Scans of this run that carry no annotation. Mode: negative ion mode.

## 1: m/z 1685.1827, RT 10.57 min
BEGIN PEAKS
- 149.886 [15%]
- 186.582 [16%]
- 279.233 [100%]
- 280.236 [20%]
- 283.265 [38%]
- 284.270 [15%]
- 302.191 [69%]
- 713.258 [18%]
- 770.576 [25%]
- 782.807 [19%]
- 815.394 [17%]
END PEAKS

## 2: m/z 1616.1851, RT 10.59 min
BEGIN PEAKS
- 168.042 [3%]
- 279.233 [100%]
- 283.264 [36%]
- 770.572 [18%]
END PEAKS

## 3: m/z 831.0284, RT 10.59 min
BEGIN PEAKS
- 60.999 [10%]
- 78.050 [4%]
- 279.233 [100%]
- 283.265 [41%]
- 333.077 [4%]
END PEAKS

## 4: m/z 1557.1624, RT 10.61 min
BEGIN PEAKS
- 140.011 [9%]
- 196.038 [8%]
- 259.244 [9%]
- 279.233 [58%]
- 280.236 [15%]
- 283.264 [89%]
- 284.268 [41%]
- 285.269 [12%]
- 303.233 [100%]
- 304.237 [54%]
- 305.240 [16%]
- 306.241 [4%]
- 480.305 [6%]
- 481.313 [3%]
- 766.534 [7%]
- 767.542 [10%]
- 770.564 [3%]
- 771.579 [4%]
END PEAKS

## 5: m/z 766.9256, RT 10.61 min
BEGIN PEAKS
- 59.013 [10%]
- 61.006 [10%]
- 61.009 [13%]
- 78.958 [10%]
- 140.011 [12%]
- 196.040 [8%]
- 241.173 [7%]
- 259.242 [9%]
- 283.264 [88%]
- 303.233 [100%]
- 304.234 [7%]
- 345.914 [8%]
- 506.733 [7%]
- 520.786 [8%]
- 620.153 [8%]
- 711.687 [9%]
END PEAKS

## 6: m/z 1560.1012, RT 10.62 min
BEGIN PEAKS
- 140.011 [7%]
- 196.038 [5%]
- 259.243 [10%]
- 279.233 [3%]
- 283.264 [73%]
- 284.267 [4%]
- 285.260 [4%]
- 303.233 [100%]
- 304.238 [4%]
- 309.280 [18%]
- 327.236 [3%]
- 329.249 [29%]
- 480.310 [7%]
- 766.537 [7%]
- 792.552 [11%]
END PEAKS

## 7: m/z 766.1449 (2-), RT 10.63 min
BEGIN PEAKS
- 57.364 [8%]
- 61.001 [17%]
- 78.958 [10%]
- 119.622 [9%]
- 124.175 [9%]
- 126.608 [8%]
- 173.002 [8%]
- 218.642 [8%]
- 259.244 [14%]
- 283.264 [94%]
- 302.066 [11%]
- 303.233 [100%]
- 327.309 [10%]
- 332.679 [7%]
- 348.081 [8%]
- 755.743 [10%]
END PEAKS

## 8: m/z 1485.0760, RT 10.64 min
BEGIN PEAKS
- 140.011 [9%]
- 152.115 [3%]
- 196.037 [7%]
- 253.217 [6%]
- 255.233 [58%]
- 256.237 [12%]
- 259.244 [6%]
- 281.249 [100%]
- 282.251 [26%]
- 283.264 [60%]
- 284.268 [15%]
- 303.233 [94%]
- 304.237 [26%]
- 307.855 [3%]
- 412.292 [3%]
- 480.310 [5%]
- 604.565 [3%]
- 638.351 [3%]
- 710.595 [6%]
- 716.521 [6%]
- 717.528 [5%]
- 766.532 [6%]
- 767.547 [8%]
END PEAKS

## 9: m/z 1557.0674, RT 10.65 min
BEGIN PEAKS
- 140.012 [8%]
- 196.038 [7%]
- 259.243 [7%]
- 283.265 [73%]
- 284.268 [21%]
- 285.271 [3%]
- 303.233 [100%]
- 304.237 [33%]
- 305.240 [5%]
- 480.310 [8%]
- 766.541 [9%]
- 767.544 [9%]
END PEAKS

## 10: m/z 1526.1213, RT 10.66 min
BEGIN PEAKS
- 140.011 [5%]
- 196.038 [5%]
- 215.383 [14%]
- 259.244 [7%]
- 281.249 [4%]
- 283.265 [64%]
- 303.233 [100%]
- 304.237 [5%]
- 480.314 [10%]
- 766.551 [14%]
END PEAKS

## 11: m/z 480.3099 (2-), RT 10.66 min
BEGIN PEAKS
- 78.958 [5%]
- 140.011 [4%]
- 196.038 [11%]
- 283.265 [100%]
- 480.310 [6%]
END PEAKS

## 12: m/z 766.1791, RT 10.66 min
BEGIN PEAKS
- 61.007 [19%]
- 78.061 [8%]
- 152.140 [9%]
- 213.972 [9%]
- 283.264 [79%]
- 302.238 [23%]
- 303.233 [100%]
- 629.041 [10%]
- 711.389 [15%]
END PEAKS

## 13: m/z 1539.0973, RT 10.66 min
BEGIN PEAKS
- 140.011 [15%]
- 196.039 [7%]
- 205.199 [5%]
- 259.244 [8%]
- 260.247 [8%]
- 283.265 [77%]
- 284.268 [71%]
- 285.271 [35%]
- 302.243 [10%]
- 303.233 [100%]
- 304.237 [97%]
- 305.240 [42%]
- 306.243 [12%]
- 480.313 [5%]
- 698.382 [4%]
- 711.546 [7%]
- 768.546 [13%]
- 769.549 [7%]
END PEAKS

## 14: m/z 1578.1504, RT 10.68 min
BEGIN PEAKS
- 140.011 [8%]
- 196.038 [5%]
- 259.244 [10%]
- 283.265 [82%]
- 284.269 [12%]
- 303.233 [100%]
- 304.237 [17%]
- 329.249 [7%]
- 480.307 [6%]
- 766.539 [13%]
- 767.542 [3%]
END PEAKS

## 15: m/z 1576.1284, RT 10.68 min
BEGIN PEAKS
- 140.011 [6%]
- 196.038 [6%]
- 214.910 [14%]
- 259.243 [9%]
- 283.265 [79%]
- 302.236 [3%]
- 303.233 [100%]
- 304.234 [3%]
- 480.310 [7%]
- 766.539 [14%]
END PEAKS

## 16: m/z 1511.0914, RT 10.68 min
BEGIN PEAKS
- 106.445 [4%]
- 126.075 [3%]
- 140.011 [11%]
- 191.493 [4%]
- 196.039 [8%]
- 218.551 [9%]
- 218.572 [6%]
- 244.394 [4%]
- 255.233 [12%]
- 259.244 [5%]
- 267.576 [4%]
- 279.233 [12%]
- 281.215 [5%]
- 281.249 [100%]
- 282.254 [22%]
- 283.264 [59%]
- 284.268 [13%]
- 303.233 [78%]
- 304.237 [22%]
- 307.265 [28%]
- 308.268 [7%]
- 483.006 [4%]
- 767.547 [8%]
END PEAKS

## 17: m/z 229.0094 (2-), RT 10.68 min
BEGIN PEAKS
- 229.009 [100%]
- 230.013 [3%]
END PEAKS

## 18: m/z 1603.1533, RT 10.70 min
BEGIN PEAKS
- 140.011 [6%]
- 196.038 [5%]
- 259.243 [9%]
- 283.265 [67%]
- 284.268 [16%]
- 303.233 [100%]
- 304.237 [24%]
- 480.310 [7%]
- 766.540 [8%]
- 767.546 [7%]
END PEAKS

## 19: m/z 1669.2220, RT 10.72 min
BEGIN PEAKS
- 168.043 [4%]
- 283.265 [48%]
- 284.268 [11%]
- 305.249 [100%]
- 306.252 [25%]
- 796.589 [14%]
- 797.591 [13%]
END PEAKS

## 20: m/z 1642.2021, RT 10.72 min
BEGIN PEAKS
- 158.265 [3%]
- 168.042 [5%]
- 242.591 [3%]
- 279.233 [100%]
- 279.268 [6%]
- 283.264 [79%]
- 302.189 [8%]
- 305.249 [84%]
- 490.333 [3%]
- 508.341 [7%]
- 770.579 [16%]
- 796.588 [22%]
END PEAKS

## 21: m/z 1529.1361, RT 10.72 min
BEGIN PEAKS
- 140.010 [5%]
- 255.233 [14%]
- 279.233 [100%]
- 280.236 [25%]
- 281.249 [26%]
- 282.251 [7%]
- 283.264 [42%]
- 284.268 [9%]
- 307.264 [10%]
- 308.269 [4%]
- 742.539 [8%]
- 743.542 [8%]
END PEAKS

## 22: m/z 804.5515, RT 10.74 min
BEGIN PEAKS
- 60.999 [32%]
- 140.011 [16%]
- 167.144 [14%]
- 211.947 [12%]
- 255.233 [33%]
- 281.250 [100%]
- 283.243 [25%]
- 297.278 [95%]
- 302.239 [27%]
- 327.233 [48%]
- 702.741 [21%]
- 795.511 [13%]
END PEAKS

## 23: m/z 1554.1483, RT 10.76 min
BEGIN PEAKS
- 140.011 [4%]
- 279.233 [100%]
- 283.264 [39%]
- 742.543 [12%]
END PEAKS

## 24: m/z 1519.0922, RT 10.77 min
BEGIN PEAKS
- 109.764 [3%]
- 140.012 [10%]
- 158.369 [4%]
- 196.038 [8%]
- 222.138 [3%]
- 227.137 [4%]
- 279.234 [100%]
- 280.237 [31%]
- 283.268 [40%]
- 284.269 [13%]
- 303.234 [9%]
- 327.232 [29%]
- 328.238 [9%]
- 331.266 [15%]
- 416.259 [4%]
- 446.307 [5%]
- 464.314 [14%]
- 689.237 [4%]
- 742.533 [6%]
- 774.545 [5%]
- 775.544 [5%]
END PEAKS

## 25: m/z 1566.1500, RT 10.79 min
BEGIN PEAKS
- 140.011 [3%]
- 279.233 [100%]
- 283.264 [41%]
- 480.312 [4%]
- 742.536 [9%]
END PEAKS

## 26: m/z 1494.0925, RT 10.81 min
BEGIN PEAKS
- 140.011 [6%]
- 158.829 [3%]
- 196.037 [4%]
- 279.233 [100%]
- 283.264 [36%]
- 293.944 [4%]
- 331.265 [86%]
- 332.065 [3%]
- 418.272 [4%]
- 436.284 [9%]
- 742.541 [7%]
- 750.547 [7%]
- 921.426 [4%]
- 1450.683 [4%]
END PEAKS

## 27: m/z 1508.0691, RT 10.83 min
BEGIN PEAKS
- 140.011 [5%]
- 279.233 [100%]
- 283.264 [37%]
- 480.310 [3%]
- 742.539 [10%]
END PEAKS

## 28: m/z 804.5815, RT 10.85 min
BEGIN PEAKS
- 61.001 [11%]
- 61.004 [7%]
- 200.216 [4%]
- 255.233 [42%]
- 279.229 [5%]
- 281.214 [6%]
- 281.249 [100%]
- 297.279 [15%]
- 327.232 [13%]
- 382.052 [5%]
- 516.416 [5%]
- 702.780 [6%]
- 744.554 [7%]
- 757.559 [6%]
END PEAKS

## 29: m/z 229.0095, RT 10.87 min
BEGIN PEAKS
- 229.009 [100%]
END PEAKS

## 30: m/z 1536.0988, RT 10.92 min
BEGIN PEAKS
- 107.985 [7%]
- 121.962 [7%]
- 140.011 [9%]
- 196.037 [11%]
- 279.233 [33%]
- 283.264 [100%]
- 284.269 [11%]
- 302.188 [16%]
- 303.233 [59%]
- 305.249 [88%]
- 325.002 [8%]
- 329.250 [10%]
- 480.315 [9%]
- 505.562 [8%]
- 713.027 [10%]
- 768.547 [12%]
- 831.429 [8%]
- 1241.142 [10%]
END PEAKS

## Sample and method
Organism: Mus musculus
Acquired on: Thermo Q Exactive HF-X Orbitrap
Extract: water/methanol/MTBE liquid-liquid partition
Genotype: wild type
Strain: C57BL/6J
Material: liver
Method: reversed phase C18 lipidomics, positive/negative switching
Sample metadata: chromatography: Reversed phase; Acquity BEH C18 (100 x 2.1mm, 1.7um)
Title: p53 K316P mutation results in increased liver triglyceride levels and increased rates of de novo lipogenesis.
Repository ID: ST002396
